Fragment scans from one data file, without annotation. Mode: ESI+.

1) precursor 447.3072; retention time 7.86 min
165.0521  4, 447.3072  100

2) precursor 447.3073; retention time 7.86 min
165.0521  4, 447.3073  100

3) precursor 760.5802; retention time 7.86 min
110.0200  14, 690.5065  17, 716.5224  48, 717.5256  21, 730.5379  12, 732.5533  27, 733.5568  12, 738.5043  8, 752.5203  24, 753.5235  11, 754.5355  55, 755.5388  25, 758.5693  100, 760.5800  21

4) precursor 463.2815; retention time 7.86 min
355.2241  5, 463.2818  100

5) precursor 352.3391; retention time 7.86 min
73.0468  15, 75.0261  26, 77.0417  19, 91.0574  31, 93.0367  40, 329.3233  100, 352.3386  72

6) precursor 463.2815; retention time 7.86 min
355.2241  5, 463.2818  100

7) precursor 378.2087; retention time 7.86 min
333.1508  7, 335.1666  18, 337.1822  100, 353.1770  4, 355.1928  90, 378.2097  19

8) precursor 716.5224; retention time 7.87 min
716.5225  100

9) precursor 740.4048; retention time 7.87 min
120.9661  6, 164.0083  8, 423.0963  21, 468.1544  34, 577.5112  2, 599.4916  4, 604.2786  10, 697.4689  6, 740.4016  100

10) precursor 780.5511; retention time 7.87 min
184.0733  1, 780.5511  100

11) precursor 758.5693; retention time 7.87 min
758.5694  100

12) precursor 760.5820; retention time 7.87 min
758.5694  100, 760.5820  26

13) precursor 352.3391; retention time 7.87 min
75.0261  26, 77.0417  21, 91.0574  31, 93.0367  42, 329.3233  100, 352.3394  71

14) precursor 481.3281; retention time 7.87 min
481.3282  100

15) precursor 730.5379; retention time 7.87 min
730.5378  100

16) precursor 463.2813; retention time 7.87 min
265.2524  51, 266.2558  11, 283.2629  100, 284.2661  17, 371.2191  7, 376.2133  6, 377.3199  26, 378.2085  97, 378.3231  7, 379.2119  23, 380.2088  56, 381.2122  13, 382.2043  20, 463.2813  68

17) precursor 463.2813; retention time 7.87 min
355.2239  5, 463.2815  100

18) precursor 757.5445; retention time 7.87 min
754.5352  100, 755.5386  44, 757.5449  2

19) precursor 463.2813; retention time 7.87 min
90.9766  1, 327.2266  5, 355.2239  5, 395.2134  1, 463.2812  100

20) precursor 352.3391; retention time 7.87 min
90.9767  83, 158.9641  8, 172.9563  25, 174.9533  7, 174.9569  8, 265.2526  73, 266.2559  13, 324.2894  12, 325.2920  13, 327.2268  56, 328.2301  11, 337.2347  14, 346.3314  10, 352.3391  100

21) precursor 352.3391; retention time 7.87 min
59.0314  19, 61.0106  12, 73.0468  19, 75.0261  29, 77.0418  23, 91.0574  33, 93.0367  43, 105.0731  14, 329.3232  100, 352.3383  67

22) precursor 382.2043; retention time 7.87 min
376.2133  6, 378.2087  100, 379.2118  22, 380.2090  78, 382.2043  30

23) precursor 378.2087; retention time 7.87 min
265.2526  45, 266.2559  8, 283.2630  76, 284.2664  15, 324.2894  7, 325.2920  8, 327.2268  34, 351.2143  25, 351.2503  100, 352.2538  19, 352.3391  61, 353.3422  15, 373.2322  25, 378.2087  62

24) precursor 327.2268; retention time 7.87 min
98.9842  2, 327.2269  100

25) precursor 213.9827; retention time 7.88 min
131.9297  47, 149.9404  100

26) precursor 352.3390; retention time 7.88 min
59.0313  16, 73.0468  17, 75.0260  26, 77.0417  21, 91.0574  33, 93.0366  41, 329.3231  100, 352.3389  76

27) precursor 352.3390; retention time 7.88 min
73.0468  15, 75.0261  24, 77.0417  18, 91.0574  29, 93.0367  41, 329.3233  100, 352.3394  75

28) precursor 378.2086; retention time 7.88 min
72.9371  3, 333.1507  8, 335.1666  22, 337.1821  100, 353.1773  4, 355.1927  94, 378.2096  19

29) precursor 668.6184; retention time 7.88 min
668.6183  100

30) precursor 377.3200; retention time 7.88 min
90.9767  50, 172.9563  15, 265.2526  45, 283.2630  76, 284.2664  15, 325.2920  8, 327.2268  34, 351.2143  25, 351.2503  100, 352.2538  19, 352.3391  61, 353.3422  15, 373.2322  25, 377.3200  21

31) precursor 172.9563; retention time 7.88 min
158.9641  32, 172.9563  100

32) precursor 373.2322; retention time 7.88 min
217.0812  60, 231.0967  53, 245.1122  4, 327.2267  6, 373.2335  100

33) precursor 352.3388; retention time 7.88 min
59.0313  13, 61.0105  8, 73.0467  16, 75.0260  24, 77.0417  15, 91.0573  25, 93.0366  34, 97.1012  6, 105.0729  11, 119.0886  6, 145.1043  6, 329.3228  100, 352.3375  71

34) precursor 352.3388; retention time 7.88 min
59.0313  14, 61.0105  7, 73.0468  17, 75.0260  24, 77.0417  17, 91.0573  26, 93.0366  35, 105.0729  11, 329.3229  100, 352.3377  67

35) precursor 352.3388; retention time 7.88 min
59.0314  16, 73.0468  16, 75.0261  27, 77.0417  20, 91.0573  27, 93.0366  37, 329.3230  100, 352.3393  70

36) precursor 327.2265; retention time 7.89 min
98.9841  2, 327.2266  100

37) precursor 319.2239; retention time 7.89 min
319.2239  100

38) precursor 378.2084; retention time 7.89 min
72.9371  3, 333.1506  7, 335.1663  21, 337.1820  100, 353.1769  3, 355.1925  87, 378.2093  17

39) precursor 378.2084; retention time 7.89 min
333.1509  7, 335.1662  19, 337.1819  92, 355.1925  100, 378.2089  17

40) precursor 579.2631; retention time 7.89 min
241.0388  46, 399.1482  95, 443.1376  12, 579.2632  100

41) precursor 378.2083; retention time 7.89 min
72.9371  3, 333.1505  8, 335.1664  21, 337.1819  100, 353.1770  4, 355.1925  84, 378.2093  16

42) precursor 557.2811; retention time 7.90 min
421.1558  52, 422.1591  13, 557.2811  100

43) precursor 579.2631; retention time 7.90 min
241.0388  35, 399.1481  100, 443.1373  12, 579.2631  92

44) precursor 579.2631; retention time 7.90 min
381.1376  1, 399.1480  100, 425.1268  2, 443.1379  7, 579.2629  62

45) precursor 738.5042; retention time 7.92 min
738.5042  100

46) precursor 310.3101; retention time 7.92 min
310.3101  100

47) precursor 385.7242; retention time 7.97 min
385.7242  100

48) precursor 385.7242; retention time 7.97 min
213.9562  65, 244.5968  29, 253.6018  29, 258.6122  100

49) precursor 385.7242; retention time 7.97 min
213.9563  73, 258.6124  100

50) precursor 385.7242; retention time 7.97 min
213.9561  72, 258.6125  100

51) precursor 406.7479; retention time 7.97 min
406.7480  100

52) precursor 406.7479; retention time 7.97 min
86.0964  69, 309.1510  77, 327.1615  90, 337.1823  92, 355.1929  100

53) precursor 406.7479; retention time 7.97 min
86.0964  71, 309.1508  69, 327.1615  100, 337.1822  93, 355.1929  94

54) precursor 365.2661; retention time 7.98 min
305.2448  6, 365.2662  100

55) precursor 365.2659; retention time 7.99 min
305.2449  5, 365.2660  100

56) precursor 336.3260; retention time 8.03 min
336.3260  100

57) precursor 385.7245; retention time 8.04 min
213.9564  64, 244.5966  37, 258.6125  100

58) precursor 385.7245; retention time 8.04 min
213.9565  75, 258.6127  100

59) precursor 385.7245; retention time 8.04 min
213.9562  67, 258.6122  100

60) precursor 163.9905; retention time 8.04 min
88.0757  4, 101.0709  8, 109.0224  7, 110.0200  100, 111.0201  32, 112.0178  12, 113.9636  5, 132.1019  5, 136.0215  4, 139.9878  11, 141.9833  4, 144.9821  8, 154.9901  21, 163.9904  5
